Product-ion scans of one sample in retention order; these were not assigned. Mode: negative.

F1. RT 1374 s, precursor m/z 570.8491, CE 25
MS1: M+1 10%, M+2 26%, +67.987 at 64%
    m/z (Th)       I(rel)
=========================
    133.1633            3
    146.9604            3
    174.9560           34
    278.9165            3
    304.9149          100
    341.7953            3
    366.8993            3
    434.8733           30

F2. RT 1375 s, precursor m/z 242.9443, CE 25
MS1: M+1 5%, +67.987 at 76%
    m/z (Th)       I(rel)
=========================
    146.9608           28
    174.9560          100

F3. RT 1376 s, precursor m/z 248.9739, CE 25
    m/z (Th)       I(rel)
=========================
    112.9849           76
    152.9172            2
    180.9102           53
    180.9734            2
    198.9212            5
    248.9740          100

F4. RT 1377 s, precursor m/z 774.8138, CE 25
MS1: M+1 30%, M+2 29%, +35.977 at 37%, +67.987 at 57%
    m/z (Th)       I(rel)
=========================
    112.9852           42
    174.9570           23
    213.7585           59
    304.9163           86
    434.8745          100
    475.8985           19
    502.8681           22
    571.1412           17
    753.8466           17

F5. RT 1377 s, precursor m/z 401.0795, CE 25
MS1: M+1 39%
    m/z (Th)       I(rel)
=========================
     85.9092           18
    112.9849           58
    145.1224           16
    174.9559           26
    213.9422           20
    213.9639           58
    248.9023           42
    264.8746           37
    264.9387           49
    286.9564           25
    301.9100           21
    313.0999           32
    331.1111          100
    350.8703           20
    357.0892           53

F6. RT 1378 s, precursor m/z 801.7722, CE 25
    m/z (Th)       I(rel)
=========================
     75.7040           48
     93.7728           54
     97.8030           48
    112.9852           87
    125.7969           46
    146.0508           64
    213.6542           90
    213.6779          100
    550.8198           59

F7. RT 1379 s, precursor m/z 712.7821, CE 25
    m/z (Th)       I(rel)
=========================
    112.9847           20
    174.9561           19
    278.9129            7
    304.9157          100
    372.9033           27
    440.8320           19
    440.8941           10
    508.8155           18
    560.2047            9

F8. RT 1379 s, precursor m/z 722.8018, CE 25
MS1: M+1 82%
    m/z (Th)       I(rel)
=========================
    104.1384           14
    112.9850           61
    174.9565           30
    304.9170          100
    434.8739           29
    450.8560           32

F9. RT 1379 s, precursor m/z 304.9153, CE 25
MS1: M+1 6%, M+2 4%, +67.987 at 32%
    m/z (Th)       I(rel)
=========================
    146.9608           16
    174.9559          100
    304.9150            4

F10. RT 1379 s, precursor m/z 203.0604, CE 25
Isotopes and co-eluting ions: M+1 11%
    m/z (Th)       I(rel)
=========================
    114.9380            6
    118.9658           10
    146.9608            2
    156.9992            4
    158.9972            5
    161.0130          100
    175.0647            3
    201.0450            2
    203.0604           23

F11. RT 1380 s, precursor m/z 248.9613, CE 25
    m/z (Th)       I(rel)
=========================
    112.9850          100
    136.9317            3
    152.9169            2
    180.9100           56
    180.9734            2
    198.9222            6
    213.9794            3

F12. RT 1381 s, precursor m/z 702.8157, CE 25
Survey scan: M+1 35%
    m/z (Th)       I(rel)
=========================
    112.9847          100
    174.9558           37
    214.9188           50
    250.2685           26
    294.8849           52
    304.9146           68
    318.7983           24

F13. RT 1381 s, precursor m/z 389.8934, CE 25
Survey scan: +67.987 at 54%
    m/z (Th)       I(rel)
=========================
     83.0149           16
    174.9565           23
    191.9464          100
    254.7679           18
    301.9511           23
    319.7323           15
    321.9080           30

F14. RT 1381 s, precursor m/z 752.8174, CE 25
    m/z (Th)       I(rel)
=========================
     78.9578           30
    112.9852          100
    119.9179           30
    304.9161           52
    313.8273           31
    434.8736           36
    552.9955           38
    599.2523           29
    632.5740           28

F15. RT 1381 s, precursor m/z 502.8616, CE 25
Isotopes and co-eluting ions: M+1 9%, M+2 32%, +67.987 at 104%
    m/z (Th)       I(rel)
=========================
    108.8535            3
    174.9561           46
    304.9152          100
    366.8962            4
    434.8759           13
    460.5510            3

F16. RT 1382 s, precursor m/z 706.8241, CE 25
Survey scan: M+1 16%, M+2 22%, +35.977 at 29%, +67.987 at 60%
    m/z (Th)       I(rel)
=========================
    112.9853           22
    136.1201            8
    174.9563           23
    197.9617            8
    215.1432           18
    287.9935            8
    304.9153          100
    434.8742           96

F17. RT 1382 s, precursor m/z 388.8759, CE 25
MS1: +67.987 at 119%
    m/z (Th)       I(rel)
=========================
     94.4581            6
    111.3086            5
    116.8064            5
    174.9561          100
    214.4942           17
    252.9110            8
    276.8979           11

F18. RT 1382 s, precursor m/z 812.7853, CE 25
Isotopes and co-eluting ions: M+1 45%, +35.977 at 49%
    m/z (Th)       I(rel)
=========================
    112.9851          100
    168.2166           37
    174.9583           53
    281.2239           34
    320.6651           43
    472.8554           64
    569.3386           41
    588.7930           38
    646.4292           39
    709.4858           52

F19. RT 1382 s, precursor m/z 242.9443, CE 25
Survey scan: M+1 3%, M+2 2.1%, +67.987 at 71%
    m/z (Th)       I(rel)
=========================
    146.9608           26
    174.9559          100

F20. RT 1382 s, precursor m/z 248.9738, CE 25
    m/z (Th)       I(rel)
=========================
    112.9850           71
    152.9176            2
    180.9102           43
    198.9217            4
    213.8793            2
    220.9118            2
    248.9740          100

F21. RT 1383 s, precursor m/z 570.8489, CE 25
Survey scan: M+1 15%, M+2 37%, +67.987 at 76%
    m/z (Th)       I(rel)
=========================
     99.0194            3
    109.0929            4
    112.9847            4
    146.9390            3
    174.9558           34
    217.7917            3
    278.9170            4
    304.9150          100
    366.8992            3
    434.8742           37
    440.8312            4

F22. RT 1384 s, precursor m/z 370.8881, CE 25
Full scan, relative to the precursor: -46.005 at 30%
    m/z (Th)       I(rel)
=========================
    166.9242          100
    174.9570           69
    199.2290           16
    199.8229           13
    234.9132           37
    302.8429           22
    302.9368           16
    327.0918           17

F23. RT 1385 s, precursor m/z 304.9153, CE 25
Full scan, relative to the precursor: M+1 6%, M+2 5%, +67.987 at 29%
    m/z (Th)       I(rel)
=========================
    146.9608           16
    174.9559          100
    304.9151            4

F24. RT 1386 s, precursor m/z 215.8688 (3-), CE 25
    m/z (Th)       I(rel)
=========================
     77.9995            5
    100.0202            5
    125.8727           95
    130.1424            6
    144.6579            6
    156.6611            6
    157.8628          100
    200.3420            6
    211.5517            6
    224.4053            6
    441.6617            9
    524.5800            6

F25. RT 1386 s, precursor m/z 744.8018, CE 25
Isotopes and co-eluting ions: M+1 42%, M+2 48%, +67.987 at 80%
    m/z (Th)       I(rel)
=========================
    112.9852          100
    166.9412           34
    174.9554           55
    203.0476           35
    216.2188           38
    216.2395           71
    472.8530           69

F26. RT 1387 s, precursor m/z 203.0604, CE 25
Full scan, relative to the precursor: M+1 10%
    m/z (Th)       I(rel)
=========================
    114.9376            5
    118.9655            9
    156.9990            4
    158.9975            4
    161.0130          100
    175.0652            2
    201.0452            2
    203.0603           23

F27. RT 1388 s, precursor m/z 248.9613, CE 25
    m/z (Th)       I(rel)
=========================
    112.9850          100
    136.9317            2
    152.9175            2
    180.9099           55
    180.9725            3
    198.9222            6

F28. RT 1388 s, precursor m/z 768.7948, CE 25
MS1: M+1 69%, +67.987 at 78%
    m/z (Th)       I(rel)
=========================
    112.9848           34
    136.1332           18
    174.9563           22
    241.7307           20
    304.9155          100
    564.8333           37

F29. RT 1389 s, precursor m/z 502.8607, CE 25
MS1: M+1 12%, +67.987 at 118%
    m/z (Th)       I(rel)
=========================
    147.0247            3
    174.9560           50
    274.7220            3
    301.9473            4
    304.9151          100
    366.8935            3
    434.8724           12
    457.0914            3

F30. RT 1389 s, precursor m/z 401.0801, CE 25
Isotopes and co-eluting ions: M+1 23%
    m/z (Th)       I(rel)
=========================
     79.0475           20
    112.9851           95
    174.9563           50
    180.9712           33
    248.9042           66
    260.9233           19
    264.8742           52
    264.9370           40
    265.8887           31
    310.9831           22
    313.1001           43
    331.1098          100
    357.0899           79

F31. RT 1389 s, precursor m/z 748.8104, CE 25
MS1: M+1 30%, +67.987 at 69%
    m/z (Th)       I(rel)
=========================
    112.9848           42
    213.9474           39
    278.9145           30
    301.9449           32
    350.2829           21
    408.8721          100
    412.2264           18
    476.8630           68

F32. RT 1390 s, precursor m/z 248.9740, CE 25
    m/z (Th)       I(rel)
=========================
    112.9849           86
    136.9319            2
    180.9100           46
    180.9730            2
    198.9215            4
    248.9740          100

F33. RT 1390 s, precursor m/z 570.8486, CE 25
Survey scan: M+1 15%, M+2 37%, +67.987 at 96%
    m/z (Th)       I(rel)
=========================
    112.8966            4
    112.9847            4
    174.9558           34
    213.9749            8
    288.9384            4
    296.3167            3
    304.9150          100
    434.8741           32

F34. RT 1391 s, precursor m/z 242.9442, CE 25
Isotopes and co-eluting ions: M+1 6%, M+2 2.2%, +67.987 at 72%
    m/z (Th)       I(rel)
=========================
    146.9608           26
    174.9559          100

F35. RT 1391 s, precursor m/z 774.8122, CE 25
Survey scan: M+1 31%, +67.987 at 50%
    m/z (Th)       I(rel)
=========================
    112.9847           25
    136.0448           15
    148.0757           13
    148.9536           13
    174.9564           23
    287.6895           16
    304.9156           98
    434.8732          100
    601.5120           15

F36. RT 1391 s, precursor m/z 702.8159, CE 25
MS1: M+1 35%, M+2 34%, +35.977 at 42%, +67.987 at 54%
    m/z (Th)       I(rel)
=========================
    102.9561           37
    112.9849           82
    174.9563           48
    278.9164           70
    294.8869           48
    304.9152          100
    414.8927           31
    430.8712           37

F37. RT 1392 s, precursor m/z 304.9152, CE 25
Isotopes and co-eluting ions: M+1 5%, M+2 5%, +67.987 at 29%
    m/z (Th)       I(rel)
=========================
    146.9608           17
    174.9559          100
    304.9151            4

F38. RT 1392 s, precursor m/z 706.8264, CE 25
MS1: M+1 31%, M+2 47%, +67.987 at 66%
    m/z (Th)       I(rel)
=========================
     85.9059            7
     98.0621            7
    102.9562           10
    112.9850           18
    140.0150            7
    174.9566           26
    215.1797           15
    304.9147          100
    434.8745           84
    474.5337            9

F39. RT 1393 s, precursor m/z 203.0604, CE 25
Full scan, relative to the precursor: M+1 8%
    m/z (Th)       I(rel)
=========================
    114.9378            6
    118.9657            9
    146.9607            2
    156.9988            4
    158.9971            4
    161.0130          100
    203.0604           23

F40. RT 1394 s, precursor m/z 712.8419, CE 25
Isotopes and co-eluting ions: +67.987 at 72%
    m/z (Th)       I(rel)
=========================
    112.9849           19
    174.9559           20
    181.9137            7
    304.9154          100
    372.9066           20
    440.8343            9
    508.8199           12

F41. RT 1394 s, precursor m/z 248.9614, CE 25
    m/z (Th)       I(rel)
=========================
    112.9849          100
    152.9167            2
    180.9126           51
    180.9733            3
    198.9218            5
    220.9090            3

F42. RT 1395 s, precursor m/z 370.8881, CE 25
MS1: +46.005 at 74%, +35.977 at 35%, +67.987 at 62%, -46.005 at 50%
    m/z (Th)       I(rel)
=========================
    166.9242          100
    174.9558           57
    182.2114           12
    234.9143           22
    258.8914           13
    304.1847           12
    368.9537           13

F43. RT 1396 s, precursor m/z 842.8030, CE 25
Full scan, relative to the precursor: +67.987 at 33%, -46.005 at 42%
    m/z (Th)       I(rel)
=========================
    112.9850           67
    215.1325           52
    215.1526           38
    304.9157           78
    321.1609           31
    389.1581           26
    434.8731          100
    448.2734           28
    502.8697           35

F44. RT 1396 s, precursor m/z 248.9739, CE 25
    m/z (Th)       I(rel)
=========================
    112.9849           85
    136.9316            2
    180.9126           44
    180.9719            2
    198.9213            4
    220.9065            2
    248.9739          100

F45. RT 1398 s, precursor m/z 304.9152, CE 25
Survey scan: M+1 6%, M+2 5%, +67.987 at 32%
    m/z (Th)       I(rel)
=========================
    146.9608           17
    174.9559          100
    304.9148            4

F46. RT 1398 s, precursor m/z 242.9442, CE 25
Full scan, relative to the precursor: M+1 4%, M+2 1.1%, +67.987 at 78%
    m/z (Th)       I(rel)
=========================
    146.9608           27
    174.9559          100

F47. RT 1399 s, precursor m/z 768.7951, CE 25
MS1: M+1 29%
    m/z (Th)       I(rel)
=========================
    112.9852           87
    154.0568           29
    174.9553           40
    194.1202           30
    301.9049           58
    304.9153          100
    353.6765           33
    434.8766           64
    564.8376           48

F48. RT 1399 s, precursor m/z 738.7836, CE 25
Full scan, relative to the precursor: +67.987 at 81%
    m/z (Th)       I(rel)
=========================
     78.1106           42
    112.9846           62
    174.9562           62
    327.0438           51
    466.8356          100

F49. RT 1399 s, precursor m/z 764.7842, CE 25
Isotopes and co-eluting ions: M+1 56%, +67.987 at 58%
    m/z (Th)       I(rel)
=========================
    112.9849          100
    217.9458           89
    262.3264           57
    288.9366           65
    304.9172           69
    408.8709           69
    424.8466           94
    424.9848           58
    434.8741           64
    492.8449           70

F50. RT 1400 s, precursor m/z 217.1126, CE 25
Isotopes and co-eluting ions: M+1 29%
    m/z (Th)       I(rel)
=========================
     87.0077            8
     96.9593           23
    109.8847            7
    119.8796            6
    127.8697           22
    133.0178           18
    146.9612           33
    148.9485           18
    148.9570           22
    156.8933            7
    159.8595           29
    170.8838           17
    171.1014            6
    172.8668            7
    173.0480            8
    175.0649          100
    200.8816            8
    217.1130           22

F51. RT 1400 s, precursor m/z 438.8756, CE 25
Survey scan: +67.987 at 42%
    m/z (Th)       I(rel)
=========================
    105.7704           21
    166.9246           40
    174.9561          100
    210.5642           23
    282.4706           28

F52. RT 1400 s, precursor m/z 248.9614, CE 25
    m/z (Th)       I(rel)
=========================
    112.9849          100
    180.9099           52
    180.9731            3
    198.9240            3
    220.9122            3

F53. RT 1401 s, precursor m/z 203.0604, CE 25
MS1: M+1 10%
    m/z (Th)       I(rel)
=========================
    114.9380            5
    118.9656            8
    156.9994            4
    158.9969            4
    161.0129          100
    175.0650            2
    201.0445            2
    203.0603           21

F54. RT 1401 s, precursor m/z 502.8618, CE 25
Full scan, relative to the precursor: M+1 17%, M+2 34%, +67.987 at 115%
    m/z (Th)       I(rel)
=========================
    174.9560           56
    213.9840           12
    301.8982            3
    304.9151          100
    341.2051            4
    366.9002            5
    410.1614            4
    434.8743           16

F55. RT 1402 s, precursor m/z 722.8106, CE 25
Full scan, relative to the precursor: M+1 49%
    m/z (Th)       I(rel)
=========================
    112.9849           57
    120.9045           14
    152.1223           16
    174.9562           23
    189.0519           17
    215.7693           35
    304.9147          100
    382.8750           21
    434.8776           19
    450.8611           34

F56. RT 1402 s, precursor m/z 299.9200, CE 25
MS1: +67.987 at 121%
    m/z (Th)       I(rel)
=========================
     90.9220           25
     97.9098           22
    163.9507           33
    183.9132           24
    187.9415          100
    192.0236           29
    201.8676           25
    231.9335           51

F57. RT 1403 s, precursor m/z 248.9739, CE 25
    m/z (Th)       I(rel)
=========================
    112.9849           79
    136.9314            2
    152.9175            2
    180.9098           36
    180.9732            2
    198.9244            3
    220.9064            2
    248.9740          100

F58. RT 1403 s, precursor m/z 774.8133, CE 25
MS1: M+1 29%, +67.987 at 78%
    m/z (Th)       I(rel)
=========================
    102.9566           19
    112.9851           44
    174.9555           23
    261.8808           15
    304.9158           88
    434.8759          100
    712.2069           20

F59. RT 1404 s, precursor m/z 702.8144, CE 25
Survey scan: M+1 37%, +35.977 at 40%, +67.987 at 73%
    m/z (Th)       I(rel)
=========================
    112.9851          100
    170.9260           28
    174.9571           42
    182.1659           32
    217.9462           45
    278.9146           60
    294.8875           62
    304.9140           71

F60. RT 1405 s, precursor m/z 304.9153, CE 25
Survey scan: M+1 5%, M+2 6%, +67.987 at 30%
    m/z (Th)       I(rel)
=========================
    146.9608           17
    174.9560          100
    304.9152            4

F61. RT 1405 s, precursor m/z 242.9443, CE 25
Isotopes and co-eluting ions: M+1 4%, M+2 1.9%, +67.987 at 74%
    m/z (Th)       I(rel)
=========================
    146.9608           27
    174.9560          100

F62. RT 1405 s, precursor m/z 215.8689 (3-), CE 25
    m/z (Th)       I(rel)
=========================
     83.0811            7
    125.8727          100
    157.8628           98
    166.7121            6
    330.0327            7
    419.1594            7
    442.0833            6
    631.8928            6

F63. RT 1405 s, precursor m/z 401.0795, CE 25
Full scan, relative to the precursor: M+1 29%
    m/z (Th)       I(rel)
=========================
    112.9852           76
    169.7989           20
    174.9560           48
    213.7506           73
    248.9045           61
    256.3039           20
    259.2847           20
    263.2549           19
    264.9382           59
    313.1005           43
    331.1082          100
    357.0901           66
    377.1723           19

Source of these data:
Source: Homo sapiens
Instrument: ABI Sciex 6600 TripleTOF
Preparation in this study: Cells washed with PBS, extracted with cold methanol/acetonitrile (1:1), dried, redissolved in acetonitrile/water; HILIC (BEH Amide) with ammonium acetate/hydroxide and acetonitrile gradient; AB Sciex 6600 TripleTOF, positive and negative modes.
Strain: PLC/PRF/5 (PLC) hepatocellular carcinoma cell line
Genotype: wild type
Material: Cultured cells
Sample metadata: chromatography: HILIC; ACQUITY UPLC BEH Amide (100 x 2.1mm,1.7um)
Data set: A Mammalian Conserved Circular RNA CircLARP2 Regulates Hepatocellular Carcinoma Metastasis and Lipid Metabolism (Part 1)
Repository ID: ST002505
